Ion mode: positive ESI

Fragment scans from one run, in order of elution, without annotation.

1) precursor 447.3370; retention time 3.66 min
mz_array = np.array([145.1061, 105.0733, 91.0589, 93.0745, 185.1372, 169.1090, 107.0900, 143.0910, 183.1235, 155.0873, 159.1203, 120.0936, 95.0890, 171.1218, 121.1060, 147.1222, 131.0882, 119.0927, 81.0718, 141.0754, 186.1419, 199.1189, 117.0752, 157.1085, 347.8310, 79.0575, 195.1231, 135.1212])
intensity_array = np.array([100, 82, 75, 74, 66, 64, 64, 62, 50, 47, 47, 46, 46, 44, 39, 38, 37, 36, 35, 34, 33, 29, 28, 27, 26, 25, 25, 24])

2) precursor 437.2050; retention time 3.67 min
mz_array = np.array([437.2017, 303.1306, 120.0953, 118.0730, 173.9960, 191.1568, 306.0617, 325.1727, 123.1018, 181.1443, 131.0961, 200.1438, 298.8727, 265.1472, 115.0563, 198.0844, 248.8722, 310.1834, 411.2530, 208.1557, 325.1951, 158.0667, 158.1069, 340.7665, 230.0791, 304.1294, 336.2837, 160.0867])
intensity_array = np.array([100, 12, 5, 3, 2, 2, 2, 2, 2, 2, 2, 2, 2, 2, 2, 2, 2, 1, 1, 1, 1, 1, 1, 1, 1, 1, 1, 1])

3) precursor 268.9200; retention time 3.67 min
mz_array = np.array([91.0586, 181.1015, 143.0650, 141.0751, 136.0609, 92.0630, 69.0736, 154.0848, 116.0641, 98.0982, 166.0822, 205.0938, 207.1268, 140.0575, 145.0866, 171.0531, 183.0795, 112.0787, 115.0613, 160.1254, 166.0909, 95.0855, 112.9588, 143.0497, 165.0725, 156.0977, 159.1240, 253.1126])
intensity_array = np.array([100, 23, 20, 15, 11, 10, 8, 7, 7, 6, 6, 5, 5, 5, 5, 5, 5, 5, 5, 5, 5, 5, 5, 5, 5, 5, 5, 5])

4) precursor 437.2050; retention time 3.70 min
mz_array = np.array([437.2053, 303.1419, 78.9897, 126.0579, 107.0558, 312.2130, 406.1246, 336.8693, 240.0867, 158.1133, 204.0594, 258.1248, 397.2444, 319.3089, 110.0662, 84.0804, 240.9915, 107.0154, 186.1326, 289.0414, 313.1814, 414.1806, 236.1396, 243.2485, 317.2143, 345.8434, 163.0611, 251.0319])
intensity_array = np.array([100, 14, 7, 6, 6, 6, 6, 6, 5, 5, 5, 5, 4, 4, 4, 4, 4, 4, 4, 4, 4, 4, 3, 3, 3, 3, 3, 3])

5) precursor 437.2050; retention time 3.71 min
mz_array = np.array([437.2001, 147.1296, 81.0642, 140.0914, 252.2871, 278.0889, 84.0847, 152.0403, 168.1109, 266.2911, 140.0251, 335.0824, 278.2845, 270.2612, 108.0914, 176.1132, 183.1036, 303.1389, 335.1680, 171.1183, 184.1255, 220.1769, 259.1529, 302.1418, 73.0519, 255.2582, 259.1060, 154.0587])
intensity_array = np.array([100, 21, 13, 10, 9, 9, 7, 7, 7, 7, 7, 7, 6, 6, 6, 6, 6, 6, 6, 5, 5, 5, 5, 5, 5, 5, 5, 5])

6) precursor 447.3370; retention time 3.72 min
mz_array = np.array([157.1048, 145.1066, 93.0731, 133.1075, 105.0767, 107.0897, 159.1247, 143.0901, 171.1237, 131.0921, 155.0885, 95.0883, 447.3392, 91.0578, 183.1225, 117.0743, 119.0886, 347.8265, 225.1704, 199.1565, 169.1051, 193.1068, 223.1527, 227.1778, 147.1211, 142.0821, 123.1195, 197.1408])
intensity_array = np.array([100, 90, 86, 83, 76, 74, 72, 72, 59, 58, 57, 55, 50, 49, 44, 43, 43, 37, 34, 33, 31, 31, 30, 30, 29, 27, 27, 26])

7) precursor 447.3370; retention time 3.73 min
mz_array = np.array([105.0737, 131.0865, 93.0735, 119.0909, 91.0596, 157.1091, 145.1093, 211.1563, 143.0909, 159.1241, 133.1078, 237.1702, 173.1407, 171.1244, 183.1191, 117.0758, 213.1608, 348.8149, 221.1340, 347.8266, 95.0912, 265.9561, 147.1202, 107.0895, 185.1335, 169.1037, 79.0591, 135.0909])
intensity_array = np.array([100, 73, 65, 65, 56, 49, 47, 44, 40, 39, 39, 37, 35, 35, 34, 34, 34, 32, 29, 29, 28, 28, 27, 26, 25, 24, 22, 22])

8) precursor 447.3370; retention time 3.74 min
mz_array = np.array([145.1078, 143.0899, 347.8296, 105.0742, 183.1254, 119.0903, 93.0758, 95.0891, 107.0877, 185.1430, 91.0589, 199.1564, 147.1225, 169.1108, 157.1046, 131.0933, 128.0633, 225.1766, 207.1614, 121.1053, 171.1191, 173.1382, 159.1254, 160.1230, 239.1917, 213.1644, 149.1327, 267.2182])
intensity_array = np.array([100, 80, 76, 73, 68, 66, 65, 59, 52, 50, 42, 40, 37, 36, 36, 35, 32, 30, 29, 27, 27, 26, 26, 25, 25, 24, 23, 23])

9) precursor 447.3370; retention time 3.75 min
mz_array = np.array([105.0743, 145.1052, 131.0909, 133.1089, 347.8310, 157.1050, 93.0731, 117.0746, 169.1042, 107.0893, 119.0893, 147.1222, 129.0755, 143.0906, 79.0579, 171.1247, 195.1257, 155.0928, 81.0751, 159.1163, 173.1419, 91.0549, 349.8216, 115.0549, 192.0840, 95.0901, 199.1569, 170.1131])
intensity_array = np.array([100, 79, 66, 65, 62, 58, 54, 54, 51, 50, 49, 47, 39, 37, 36, 35, 35, 34, 32, 31, 30, 30, 27, 27, 26, 25, 25, 24])

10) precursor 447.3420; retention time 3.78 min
mz_array = np.array([93.0732, 105.0725, 95.0891, 131.0871, 145.1055, 211.1482, 91.0573, 155.0916, 185.1394, 107.0891, 157.1060, 169.1069, 135.1169, 133.1055, 347.8350, 143.0933, 348.8371, 195.1246, 171.1237, 197.1398, 147.1231, 132.0958, 225.1683, 117.0753, 156.0978, 130.0837, 81.0709, 308.2586])
intensity_array = np.array([100, 100, 91, 83, 78, 74, 62, 60, 58, 56, 55, 54, 51, 48, 47, 43, 43, 38, 38, 35, 33, 28, 27, 26, 25, 25, 24, 23])

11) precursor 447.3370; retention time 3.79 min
mz_array = np.array([105.0732, 93.0748, 183.1188, 145.1038, 143.0850, 107.0921, 91.0594, 169.1040, 95.0909, 173.1417, 171.1211, 155.0902, 347.8267, 159.1245, 133.1064, 131.0895, 119.0900, 135.1220, 179.0901, 117.0756, 197.1311, 121.1054, 185.1388, 165.0793, 195.1244, 108.0967, 109.1050, 237.1753])
intensity_array = np.array([100, 85, 78, 72, 67, 61, 54, 51, 50, 50, 47, 43, 41, 40, 40, 40, 38, 31, 28, 26, 26, 25, 24, 23, 23, 22, 22, 22])

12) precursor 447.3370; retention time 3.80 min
mz_array = np.array([105.0741, 145.1062, 131.0907, 185.1397, 91.0580, 133.1063, 129.0740, 107.0918, 347.8225, 93.0732, 169.1050, 117.0721, 121.1037, 143.0910, 237.1697, 119.0906, 135.1241, 141.1089, 118.0442, 195.1229, 142.0807, 95.0892, 197.1405, 157.1044, 199.1570, 225.1709, 79.0571, 81.0725])
intensity_array = np.array([100, 80, 72, 59, 46, 45, 40, 37, 36, 36, 34, 33, 30, 30, 29, 29, 28, 26, 25, 25, 25, 24, 24, 24, 23, 23, 23, 23])

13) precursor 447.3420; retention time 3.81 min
mz_array = np.array([159.1170, 145.1061, 171.1258, 133.1056, 91.0569, 93.0742, 131.0896, 183.1221, 105.0740, 197.1319, 95.0884, 185.1378, 147.1199, 170.1161, 209.1455, 211.1580, 128.0669, 198.1462, 155.0914, 175.1524, 195.1234, 181.0997, 143.0908, 107.0891, 141.0747, 119.0899, 199.1523, 161.1023])
intensity_array = np.array([100, 89, 88, 83, 72, 67, 59, 52, 51, 45, 44, 43, 43, 40, 39, 38, 38, 37, 35, 35, 34, 31, 31, 30, 29, 29, 26, 25])

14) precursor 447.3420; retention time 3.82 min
mz_array = np.array([93.0753, 147.1208, 145.1074, 105.0772, 155.0896, 91.0581, 171.1242, 143.0889, 119.0911, 183.1245, 347.8454, 77.0411, 117.0739, 131.0901, 185.1401, 213.1649, 95.0889, 121.1070, 197.1385, 129.0761, 173.1375, 196.1280, 133.1075, 186.1329, 267.2066, 392.6755, 107.0930, 149.0995])
intensity_array = np.array([100, 89, 85, 65, 58, 55, 55, 50, 40, 40, 39, 38, 38, 36, 34, 34, 33, 33, 32, 32, 31, 31, 29, 28, 27, 27, 26, 26])

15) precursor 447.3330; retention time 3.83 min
mz_array = np.array([145.1068, 105.0735, 91.0599, 119.0929, 171.1205, 183.1209, 95.0882, 347.8289, 155.0908, 121.1037, 93.0758, 197.1424, 131.0920, 143.0899, 193.0997, 81.0739, 117.0721, 333.2640, 173.1403, 107.0895, 181.1088, 213.1621, 134.1082, 157.1059, 199.1523, 185.1393, 169.1010, 133.1058])
intensity_array = np.array([100, 99, 86, 74, 64, 61, 55, 55, 53, 47, 45, 45, 42, 40, 37, 37, 37, 36, 35, 33, 33, 31, 31, 31, 31, 29, 28, 28])

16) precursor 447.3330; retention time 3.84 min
mz_array = np.array([131.0928, 93.0735, 145.1044, 119.0913, 105.0754, 159.1213, 91.0608, 157.1051, 347.8299, 171.1239, 95.0867, 195.1240, 143.0907, 107.0879, 133.1055, 185.1382, 155.0902, 181.1064, 197.1358, 221.1399, 147.1200, 169.1030, 225.1743, 173.1328, 186.1223, 79.0560, 199.1536, 265.2045])
intensity_array = np.array([100, 96, 92, 91, 77, 72, 65, 65, 64, 61, 52, 50, 49, 48, 46, 43, 41, 37, 35, 35, 35, 32, 32, 31, 31, 31, 30, 30])

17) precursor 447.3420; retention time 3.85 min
mz_array = np.array([145.1052, 93.0745, 119.0903, 129.0724, 159.1221, 347.8268, 133.1080, 105.0739, 143.0900, 171.1228, 131.0872, 185.1397, 211.1549, 147.1222, 107.0887, 387.3263, 128.0650, 157.1068, 91.0565, 199.1546, 195.1246, 121.1082, 169.1086, 155.0922, 183.1193, 197.1406, 117.0749, 213.1759])
intensity_array = np.array([100, 94, 83, 72, 71, 67, 64, 60, 58, 56, 56, 51, 48, 48, 47, 41, 40, 39, 38, 37, 36, 36, 35, 34, 31, 31, 30, 27])

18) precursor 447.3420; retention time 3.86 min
mz_array = np.array([145.1076, 159.1231, 195.1223, 169.1048, 93.0740, 105.0756, 185.1372, 131.0906, 95.0899, 183.1239, 157.1073, 107.0895, 117.0746, 91.0592, 147.1238, 223.1554, 109.1051, 209.1366, 167.0919, 225.1660, 119.0897, 171.1209, 79.0576, 347.8290, 181.1093, 133.1057, 173.1413, 143.0895])
intensity_array = np.array([100, 98, 70, 69, 68, 57, 54, 51, 50, 50, 44, 40, 38, 36, 31, 31, 31, 29, 29, 28, 27, 26, 26, 26, 25, 24, 24, 23])

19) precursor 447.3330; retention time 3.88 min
mz_array = np.array([145.1037, 93.0748, 105.0738, 133.1064, 91.0570, 159.1234, 107.0924, 119.0896, 171.1238, 117.0748, 223.1541, 131.0910, 348.8280, 347.8211, 157.1084, 183.1196, 143.0899, 197.1429, 169.1062, 254.1973, 173.1420, 147.1241, 225.1672, 95.0898, 195.1250, 267.2231, 199.1599, 142.0829])
intensity_array = np.array([100, 94, 92, 82, 57, 53, 52, 50, 50, 46, 45, 44, 42, 37, 33, 33, 31, 29, 28, 28, 28, 26, 25, 23, 22, 20, 20, 20])

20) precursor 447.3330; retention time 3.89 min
mz_array = np.array([105.0756, 131.0901, 145.1068, 91.0566, 197.1402, 133.1085, 107.0894, 195.1214, 95.0887, 249.1726, 183.1242, 155.0899, 347.8241, 93.0726, 119.0909, 171.1232, 157.1036, 143.0947, 121.1034, 169.1109, 129.0763, 237.1624, 128.0637, 185.1452, 213.1725, 180.0962, 142.0809, 181.1053])
intensity_array = np.array([100, 86, 75, 58, 54, 52, 50, 48, 46, 44, 44, 40, 39, 39, 39, 38, 36, 34, 30, 29, 28, 28, 26, 24, 23, 22, 21, 21])

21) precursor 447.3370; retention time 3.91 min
mz_array = np.array([105.0742, 93.0733, 145.1058, 147.1193, 91.0576, 157.1025, 183.1209, 143.0918, 119.0893, 197.1326, 185.1399, 133.1057, 347.8289, 169.1043, 79.0580, 131.0884, 107.0880, 171.1228, 156.0967, 282.2415, 123.1192, 199.1539, 187.1564, 95.0913, 227.1873, 135.1229, 195.1217, 154.0890])
intensity_array = np.array([100, 96, 73, 71, 63, 61, 58, 53, 48, 40, 36, 33, 31, 30, 30, 30, 29, 29, 28, 28, 27, 21, 20, 20, 20, 20, 19, 18])

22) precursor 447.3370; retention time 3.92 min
mz_array = np.array([105.0738, 145.1053, 143.0904, 131.0915, 169.1055, 119.0912, 133.1072, 117.0745, 348.8261, 91.0582, 159.1216, 95.0896, 235.1564, 185.1392, 93.0737, 197.1362, 237.1684, 199.1512, 183.1243, 81.0734, 107.0888, 123.1291, 171.1231, 209.1433, 121.1068, 129.0700, 173.1413, 161.1421])
intensity_array = np.array([100, 97, 65, 62, 56, 54, 49, 45, 42, 39, 39, 37, 35, 34, 32, 32, 32, 32, 30, 30, 25, 25, 25, 24, 24, 24, 23, 23])

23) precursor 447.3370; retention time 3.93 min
mz_array = np.array([133.1063, 145.1068, 93.0725, 91.0586, 105.0732, 197.1371, 157.1061, 159.1225, 171.1234, 348.8275, 169.1071, 119.0904, 129.0741, 347.8388, 185.1376, 131.0908, 173.1352, 107.0908, 183.1236, 81.0723, 209.1405, 143.0920, 155.0963, 135.1201, 120.0919, 161.1379, 211.1541, 158.1056])
intensity_array = np.array([100, 100, 91, 82, 80, 74, 53, 52, 49, 45, 45, 44, 40, 38, 36, 35, 33, 32, 31, 30, 29, 28, 27, 25, 25, 24, 24, 23])

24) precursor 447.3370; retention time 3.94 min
mz_array = np.array([105.0751, 133.1081, 91.0597, 93.0727, 157.1065, 145.1075, 107.0902, 119.0893, 183.1253, 95.0906, 147.1229, 171.1199, 131.0916, 347.8258, 117.0730, 195.1257, 291.2210, 167.0920, 447.3373, 197.1371, 135.1210, 141.0773, 129.0744, 241.1996, 239.1880, 184.1299, 160.1244, 196.1268])
intensity_array = np.array([100, 86, 69, 62, 51, 51, 46, 44, 41, 36, 34, 34, 31, 31, 25, 24, 23, 22, 21, 21, 20, 20, 20, 19, 19, 18, 18, 18])

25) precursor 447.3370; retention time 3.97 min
mz_array = np.array([145.1059, 131.0893, 105.0745, 91.0583, 93.0749, 119.0905, 157.1071, 107.0904, 95.0904, 147.1184, 171.1227, 185.1418, 347.8282, 143.0922, 133.1061, 209.1426, 183.1237, 225.1643, 192.1183, 159.1216, 197.1410, 129.0710, 81.0755, 237.1686, 201.0944, 251.1816, 307.1092, 348.8411])
intensity_array = np.array([100, 95, 81, 79, 76, 69, 63, 60, 54, 51, 50, 45, 44, 42, 41, 35, 35, 31, 28, 28, 28, 25, 23, 20, 19, 18, 17, 17])

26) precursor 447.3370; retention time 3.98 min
mz_array = np.array([105.0734, 145.1078, 131.0901, 133.1035, 119.0905, 91.0580, 93.0755, 237.1728, 143.0907, 171.1222, 173.1341, 199.1592, 159.1225, 183.1257, 81.0736, 187.1560, 211.1464, 95.0898, 197.1438, 184.1298, 129.0737, 141.0799, 212.1652, 185.1413, 169.1090, 147.1227, 121.1035, 196.1344])
intensity_array = np.array([100, 90, 88, 78, 72, 71, 57, 51, 48, 44, 44, 43, 43, 41, 40, 39, 38, 35, 33, 29, 29, 28, 28, 27, 27, 27, 25, 23])

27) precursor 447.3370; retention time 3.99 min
mz_array = np.array([143.0916, 105.0739, 133.1091, 183.1221, 157.1065, 347.8247, 145.1073, 131.0898, 93.0735, 209.1385, 91.0581, 185.1395, 169.1073, 251.1934, 119.0890, 107.0913, 365.8501, 447.3400, 155.0902, 159.1217, 197.1428, 147.1260, 199.1476, 263.1821, 95.0898, 106.0804, 103.0593, 128.0716])
intensity_array = np.array([100, 95, 81, 79, 65, 65, 63, 63, 62, 59, 56, 52, 46, 46, 44, 41, 40, 39, 35, 35, 33, 33, 32, 32, 31, 31, 28, 26])

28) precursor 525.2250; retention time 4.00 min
mz_array = np.array([465.1992, 525.2211, 117.0589, 466.2009, 173.0985, 153.0933, 174.1022, 425.8065, 145.0712, 234.1159, 135.0833, 105.0800, 145.1091, 443.8098, 283.1902, 107.0572, 376.2236, 168.9352, 250.1582, 427.8048, 208.0320, 249.1395, 264.1488, 253.0512, 426.7948, 188.0199, 326.0919, 331.8036])
intensity_array = np.array([100, 42, 37, 22, 15, 13, 12, 11, 11, 9, 9, 8, 7, 7, 7, 6, 6, 6, 6, 5, 5, 5, 5, 5, 5, 5, 4, 4])

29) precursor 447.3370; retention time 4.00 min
mz_array = np.array([145.1051, 143.0916, 91.0604, 95.0889, 347.8248, 93.0743, 157.1081, 105.0756, 107.0911, 185.1386, 173.1394, 129.0781, 147.1175, 144.0951, 119.0909, 221.1466, 81.0738, 171.1245, 183.1243, 117.0756, 169.1065, 213.1734, 199.1491, 131.0888, 134.1069, 79.0579, 209.1384, 197.1388])
intensity_array = np.array([100, 76, 69, 68, 60, 59, 48, 48, 48, 46, 39, 39, 39, 38, 38, 38, 35, 33, 33, 31, 29, 29, 28, 28, 28, 27, 26, 25])

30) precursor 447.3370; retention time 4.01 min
mz_array = np.array([119.0911, 145.1078, 159.1254, 157.1069, 147.1234, 133.1083, 183.1241, 185.1435, 107.0909, 171.1239, 95.0906, 93.0730, 131.0899, 117.0739, 143.0893, 169.1063, 105.0704, 129.0755, 207.1177, 91.0586, 293.2159, 187.1586, 199.1480, 132.1003, 195.1268, 91.0669, 148.1194, 135.1167])
intensity_array = np.array([100, 91, 70, 62, 62, 61, 59, 59, 56, 55, 52, 51, 51, 48, 47, 42, 41, 38, 37, 34, 31, 31, 30, 29, 27, 26, 26, 26])

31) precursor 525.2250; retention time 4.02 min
mz_array = np.array([465.2030, 173.1035, 117.0587, 466.2088, 525.2238, 117.1090, 467.2110, 251.1410, 233.1248, 427.8015, 407.7906, 139.0670, 173.1694, 167.0818, 443.7965, 286.2759, 109.1092, 136.0985, 191.1146, 127.0751, 146.0765, 289.1872, 396.4383, 258.1975, 235.1606, 507.4870, 115.0962])
intensity_array = np.array([100, 62, 52, 43, 39, 19, 18, 14, 9, 8, 7, 7, 7, 6, 6, 6, 6, 6, 6, 5, 5, 5, 5, 5, 5, 4, 4])

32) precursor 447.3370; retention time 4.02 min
mz_array = np.array([145.1058, 105.0738, 131.0919, 133.1092, 93.0725, 136.0271, 171.1212, 183.1244, 155.0955, 77.0433, 169.1031, 143.0906, 347.8234, 199.1485, 119.0904, 197.1455, 211.1538, 157.1078, 91.0601, 212.1588, 159.1237, 147.1228, 107.0884, 348.8264, 117.0730, 129.0739, 149.1352, 121.1093])
intensity_array = np.array([100, 92, 81, 79, 57, 53, 52, 46, 44, 44, 43, 43, 42, 41, 40, 40, 40, 36, 34, 33, 33, 33, 32, 31, 30, 28, 27, 26])

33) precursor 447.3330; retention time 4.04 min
mz_array = np.array([145.1061, 131.0896, 169.1055, 133.1047, 119.0918, 105.0713, 211.1499, 93.0720, 279.2155, 171.1218, 147.1234, 183.1228, 91.0594, 159.1197, 347.8242, 121.1054, 129.0745, 253.1999, 107.0905, 144.0999, 185.1384, 197.1360, 95.0880, 239.1868, 237.1646, 155.0932, 235.1643, 157.1083])
intensity_array = np.array([100, 56, 47, 44, 43, 39, 37, 35, 31, 29, 28, 27, 25, 25, 24, 24, 23, 21, 20, 20, 19, 18, 18, 17, 16, 16, 16, 15])

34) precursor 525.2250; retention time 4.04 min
mz_array = np.array([465.2022, 525.2262, 466.2016, 117.0588, 173.1008, 174.1061, 154.0927, 465.2706, 429.8042, 178.7990, 145.1021, 135.0852])
intensity_array = np.array([100, 46, 33, 30, 24, 10, 6, 5, 5, 5, 4, 4])

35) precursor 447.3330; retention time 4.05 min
mz_array = np.array([145.1055, 105.0746, 93.0749, 119.0915, 91.0578, 173.1355, 169.1046, 347.8297, 183.1236, 143.0907, 133.1077, 95.0906, 159.1244, 131.0945, 81.0743, 197.1421, 199.1552, 171.1259, 117.0746, 155.0871, 107.0885, 185.1406, 157.1091, 181.1043, 447.3353, 211.1528, 221.1420, 131.0782])
intensity_array = np.array([100, 71, 65, 53, 43, 39, 36, 35, 33, 32, 31, 31, 31, 30, 30, 29, 28, 28, 27, 24, 23, 21, 21, 21, 18, 18, 17, 17])

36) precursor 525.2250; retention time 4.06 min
mz_array = np.array([465.2017, 173.1004, 525.2205, 466.2081, 465.2891, 134.1111, 145.0713, 213.0753, 135.0918, 146.1048, 191.0696, 117.0579, 117.0961, 193.0984])
intensity_array = np.array([100, 60, 29, 26, 12, 10, 9, 7, 5, 5, 5, 5, 4, 4])

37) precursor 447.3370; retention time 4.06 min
mz_array = np.array([105.0756, 93.0738, 145.1081, 119.0888, 143.0900, 129.0760, 95.0887, 147.1195, 195.1252, 91.0594, 183.1233, 133.1072, 121.1058, 107.0921, 233.1421, 347.8315, 199.1568, 155.0905, 131.0900, 185.1463, 113.0761, 169.1089, 447.3324, 117.0738, 135.1198, 109.1105, 181.1123, 159.1216])
intensity_array = np.array([100, 82, 80, 75, 64, 59, 59, 52, 52, 46, 42, 41, 39, 36, 33, 33, 33, 33, 32, 29, 28, 27, 25, 25, 25, 24, 24, 24])

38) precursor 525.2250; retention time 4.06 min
mz_array = np.array([465.2039, 117.0593, 525.2256, 173.1012, 466.2068, 91.0560, 174.1030, 135.0831, 107.0552, 267.1121, 146.1127, 114.0947, 409.7870, 119.0615, 338.1508, 299.0592, 238.2732, 156.1404, 338.1020, 234.1390, 425.8146, 465.3501, 213.1006, 379.2196, 430.7725, 109.0692, 140.1068, 220.1499])
intensity_array = np.array([100, 59, 56, 53, 22, 17, 12, 11, 10, 9, 8, 7, 7, 6, 6, 6, 5, 5, 5, 5, 5, 5, 4, 4, 4, 4, 4, 4])

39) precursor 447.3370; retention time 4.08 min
mz_array = np.array([105.0747, 143.0919, 93.0736, 145.1087, 131.0908, 159.1187, 133.1044, 119.0906, 107.0909, 237.1707, 91.0593, 157.1057, 183.1237, 195.1245, 199.1521, 348.8359, 171.1236, 185.1396, 156.0972, 173.1400, 225.1775, 129.0725, 347.8344, 81.0746, 79.0568, 213.1714, 197.1357, 223.1572])
intensity_array = np.array([100, 80, 74, 66, 65, 65, 56, 51, 50, 45, 43, 40, 37, 34, 33, 30, 28, 28, 27, 27, 26, 25, 23, 22, 21, 21, 20, 19])

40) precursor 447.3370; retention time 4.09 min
mz_array = np.array([93.0742, 145.1066, 105.0745, 197.1383, 91.0599, 157.1036, 79.0539, 115.0546, 143.0866, 173.1356, 185.1398, 159.1235, 347.8298, 183.1235, 171.1268, 119.0925, 133.1071, 330.8253, 169.1070, 107.0882, 95.0895, 187.1465, 67.0580, 142.0839, 195.1189, 211.1550, 131.0914, 207.1285])
intensity_array = np.array([100, 98, 70, 69, 66, 52, 50, 44, 43, 42, 40, 39, 39, 39, 38, 35, 34, 34, 33, 32, 30, 30, 29, 28, 27, 27, 26, 26])

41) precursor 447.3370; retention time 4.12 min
mz_array = np.array([145.1074, 93.0734, 105.0752, 119.0906, 133.1051, 183.1236, 143.0916, 159.1220, 107.0907, 131.0890, 91.0591, 109.1058, 209.1364, 77.0436, 121.1065, 185.1364, 157.1054, 147.1199, 171.1203, 182.1163, 199.1571, 155.0907, 81.0732, 347.8270, 94.0768, 168.1016, 172.1266, 173.1413])
intensity_array = np.array([100, 86, 77, 75, 71, 53, 49, 46, 43, 42, 41, 39, 38, 38, 37, 34, 30, 28, 27, 27, 27, 26, 26, 23, 22, 20, 20, 20])

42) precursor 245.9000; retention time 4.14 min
mz_array = np.array([132.9068, 124.0931, 167.9195, 173.1248, 149.9078, 57.9398, 189.0685, 120.0893, 168.9332, 186.1288, 172.1198, 190.9474, 132.9382, 138.0787, 148.1009, 130.9194, 174.1338, 105.0766, 125.0902, 148.0933, 108.0643, 140.0574, 148.0863, 81.0446, 194.0876])
intensity_array = np.array([100, 54, 21, 19, 17, 12, 9, 9, 8, 7, 6, 6, 6, 6, 6, 6, 6, 6, 5, 5, 5, 5, 5, 5, 5])

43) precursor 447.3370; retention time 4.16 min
mz_array = np.array([145.1086, 171.1217, 105.0727, 185.1369, 211.1534, 157.1058, 159.1225, 347.8359, 143.0916, 119.0895, 91.0569, 93.0750, 131.0898, 147.1229, 133.1068, 199.1542, 95.0903, 183.1245, 129.0724, 195.1220, 107.0901, 223.1537, 237.1727, 109.1072, 115.0602, 209.1380, 184.1280, 225.1667])
intensity_array = np.array([100, 85, 79, 74, 73, 70, 67, 65, 65, 65, 59, 55, 55, 54, 51, 51, 50, 50, 42, 41, 37, 36, 35, 34, 33, 33, 28, 26])

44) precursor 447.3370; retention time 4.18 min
mz_array = np.array([105.0735, 119.0897, 93.0733, 143.0902, 145.1075, 147.1206, 129.0759, 185.1382, 197.1432, 133.1059, 107.0909, 131.0880, 121.1054, 159.1255, 171.1201, 155.0925, 130.0802, 183.1186, 91.0624, 211.1517, 128.0697, 95.0894, 173.1362, 249.1734, 171.0824, 348.8232, 184.1307, 225.1793])
intensity_array = np.array([100, 69, 61, 61, 59, 59, 53, 50, 40, 39, 39, 38, 35, 34, 34, 30, 29, 27, 27, 27, 26, 25, 25, 23, 23, 22, 22, 22])

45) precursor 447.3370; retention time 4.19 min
mz_array = np.array([145.1068, 93.0735, 147.1219, 131.0888, 105.0753, 159.1233, 107.0894, 143.0945, 173.1362, 119.0905, 133.1065, 155.0871, 91.0585, 197.1413, 183.1237, 211.1575, 121.1055, 95.0891, 185.1349, 181.1081, 223.1554, 171.1235, 195.1193, 135.1222, 157.1098, 129.0737, 79.0584, 237.1731])
intensity_array = np.array([100, 52, 52, 51, 47, 47, 46, 44, 42, 41, 40, 40, 40, 40, 35, 33, 32, 28, 26, 25, 22, 21, 21, 21, 20, 19, 19, 19])

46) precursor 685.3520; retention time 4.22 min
mz_array = np.array([135.0853, 173.1020, 107.0532, 209.1239, 136.0896, 457.2483])
intensity_array = np.array([100, 21, 18, 13, 6, 5])

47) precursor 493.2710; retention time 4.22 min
mz_array = np.array([135.0853, 107.0534, 136.0878, 108.0540, 166.1286, 464.3396, 119.0495, 95.0532, 186.1279])
intensity_array = np.array([100, 63, 14, 9, 6, 6, 5, 4, 4])

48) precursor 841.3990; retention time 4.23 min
mz_array = np.array([841.3970, 781.3526, 756.4458, 782.3832])
intensity_array = np.array([100, 1, 1, 1])

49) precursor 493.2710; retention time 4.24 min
mz_array = np.array([135.0851, 107.0547, 136.0887, 161.0987, 209.1242, 325.1876])
intensity_array = np.array([100, 44, 14, 12, 6, 5])

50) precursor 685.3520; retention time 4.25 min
mz_array = np.array([135.0858, 173.1017, 107.0538, 209.1253, 136.0891, 457.2502])
intensity_array = np.array([100, 20, 16, 10, 6, 6])

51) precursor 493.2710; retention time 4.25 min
mz_array = np.array([135.0865, 107.0565, 108.0586, 173.0989, 213.0975, 136.0900, 191.1136, 119.0517, 119.0861, 209.1133, 184.0801, 95.0554, 241.1524])
intensity_array = np.array([100, 36, 11, 11, 9, 8, 8, 6, 6, 5, 5, 4, 4])
